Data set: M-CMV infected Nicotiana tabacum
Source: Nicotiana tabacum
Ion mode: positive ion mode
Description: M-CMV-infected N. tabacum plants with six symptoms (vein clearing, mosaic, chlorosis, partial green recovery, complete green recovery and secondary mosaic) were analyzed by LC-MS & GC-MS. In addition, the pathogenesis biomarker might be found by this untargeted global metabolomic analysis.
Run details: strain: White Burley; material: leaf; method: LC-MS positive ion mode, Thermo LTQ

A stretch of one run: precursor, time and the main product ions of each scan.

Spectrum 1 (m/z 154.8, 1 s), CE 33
m/z 94.8 (60)
m/z 108.0 (66)
m/z 109.0 (150)
m/z 110.1 (88)
m/z 122.9 (47)
m/z 126.0 (52)
m/z 135.9 (671)
m/z 136.8 (999)
m/z 137.9 (45)
m/z 155.1 (67)

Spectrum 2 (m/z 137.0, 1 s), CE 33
m/z 118.8 (999)

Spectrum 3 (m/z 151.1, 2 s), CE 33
m/z 122.0 (62)
m/z 123.0 (458)
m/z 124.1 (52)
m/z 132.0 (202)
m/z 132.9 (999)
m/z 150.9 (183)

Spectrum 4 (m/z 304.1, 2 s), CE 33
m/z 199.1 (207)
m/z 286.2 (124)
m/z 286.9 (999)

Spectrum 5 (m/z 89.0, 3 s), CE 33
m/z 60.9 (186)
m/z 89.0 (999)

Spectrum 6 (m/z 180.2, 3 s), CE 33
m/z 122.9 (44)
m/z 132.0 (83)
m/z 133.0 (818)
m/z 134.0 (999)
m/z 135.1 (196)
m/z 146.9 (64)
m/z 161.0 (103)
m/z 162.2 (191)
m/z 163.1 (854)

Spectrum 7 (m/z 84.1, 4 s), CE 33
m/z 83.1 (59)
m/z 83.8 (999)

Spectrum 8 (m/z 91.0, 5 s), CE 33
m/z 61.9 (16)
m/z 63.0 (8)
m/z 72.9 (145)
m/z 90.8 (999)

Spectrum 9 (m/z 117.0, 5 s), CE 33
m/z 60.8 (410)
m/z 70.0 (154)
m/z 83.9 (999)
m/z 84.9 (158)
m/z 87.9 (107)
m/z 88.9 (81)
m/z 97.9 (142)
m/z 98.9 (397)
m/z 99.9 (190)
m/z 117.0 (715)

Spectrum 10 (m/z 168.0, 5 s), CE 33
m/z 84.0 (55)
m/z 120.9 (326)
m/z 122.0 (215)
m/z 122.8 (42)
m/z 135.0 (68)
m/z 138.9 (88)
m/z 140.1 (159)
m/z 149.1 (453)
m/z 149.9 (999)
m/z 151.0 (706)

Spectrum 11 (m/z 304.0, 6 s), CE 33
m/z 199.1 (256)
m/z 286.4 (415)
m/z 287.0 (999)

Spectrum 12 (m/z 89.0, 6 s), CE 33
m/z 60.9 (183)
m/z 70.9 (7)
m/z 89.0 (999)

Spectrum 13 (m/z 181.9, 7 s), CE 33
m/z 132.9 (489)
m/z 133.9 (999)
m/z 135.0 (406)
m/z 135.9 (67)
m/z 162.0 (43)
m/z 163.2 (117)
m/z 164.0 (196)

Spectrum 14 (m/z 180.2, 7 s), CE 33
m/z 131.9 (77)
m/z 133.0 (693)
m/z 134.0 (960)
m/z 134.9 (231)
m/z 150.9 (46)
m/z 161.1 (107)
m/z 162.1 (131)
m/z 163.1 (999)

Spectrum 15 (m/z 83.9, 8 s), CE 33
m/z 82.8 (47)
m/z 83.9 (999)

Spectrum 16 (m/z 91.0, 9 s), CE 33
m/z 60.8 (10)
m/z 61.9 (18)
m/z 72.8 (154)
m/z 90.8 (999)

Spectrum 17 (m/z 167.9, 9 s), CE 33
m/z 83.9 (57)
m/z 121.0 (362)
m/z 122.0 (134)
m/z 123.0 (46)
m/z 134.7 (98)
m/z 139.0 (78)
m/z 139.9 (116)
m/z 149.0 (419)
m/z 149.9 (999)
m/z 151.1 (569)

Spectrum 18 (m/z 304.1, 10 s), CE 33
m/z 199.1 (235)
m/z 285.5 (52)
m/z 286.3 (230)
m/z 287.0 (999)

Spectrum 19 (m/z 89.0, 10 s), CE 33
m/z 60.9 (186)
m/z 88.8 (999)

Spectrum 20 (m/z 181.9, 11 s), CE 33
m/z 133.0 (500)
m/z 134.0 (999)
m/z 134.9 (427)
m/z 136.0 (53)
m/z 163.2 (97)
m/z 164.0 (192)

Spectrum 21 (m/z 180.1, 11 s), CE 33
m/z 132.0 (103)
m/z 133.0 (707)
m/z 133.9 (910)
m/z 135.0 (231)
m/z 151.0 (49)
m/z 161.1 (120)
m/z 162.1 (174)
m/z 163.0 (999)

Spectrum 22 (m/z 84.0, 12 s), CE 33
m/z 83.0 (46)
m/z 83.9 (999)

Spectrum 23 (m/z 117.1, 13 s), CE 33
m/z 60.9 (461)
m/z 70.0 (112)
m/z 73.9 (82)
m/z 83.8 (999)
m/z 84.9 (172)
m/z 87.9 (87)
m/z 98.1 (127)
m/z 98.9 (458)
m/z 99.9 (214)
m/z 117.0 (623)

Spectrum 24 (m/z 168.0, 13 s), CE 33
m/z 121.1 (362)
m/z 122.1 (222)
m/z 123.1 (46)
m/z 135.0 (45)
m/z 138.9 (71)
m/z 140.1 (115)
m/z 148.9 (285)
m/z 149.9 (999)
m/z 151.0 (391)
m/z 168.0 (44)

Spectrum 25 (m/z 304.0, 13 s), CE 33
m/z 199.0 (188)
m/z 286.8 (999)

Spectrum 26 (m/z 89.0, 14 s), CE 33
m/z 60.8 (154)
m/z 88.8 (999)

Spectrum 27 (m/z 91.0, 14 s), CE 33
m/z 61.8 (24)
m/z 72.8 (139)
m/z 90.8 (999)

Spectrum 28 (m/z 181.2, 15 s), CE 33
m/z 132.2 (60)
m/z 132.9 (553)
m/z 134.0 (999)
m/z 135.0 (320)
m/z 162.1 (92)
m/z 163.1 (319)
m/z 164.2 (63)

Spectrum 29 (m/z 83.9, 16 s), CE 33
m/z 83.0 (69)
m/z 83.8 (999)

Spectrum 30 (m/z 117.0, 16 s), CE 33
m/z 60.8 (454)
m/z 69.9 (122)
m/z 74.0 (82)
m/z 83.9 (999)
m/z 84.9 (191)
m/z 87.9 (114)
m/z 97.9 (151)
m/z 99.0 (424)
m/z 99.9 (182)
m/z 116.9 (681)
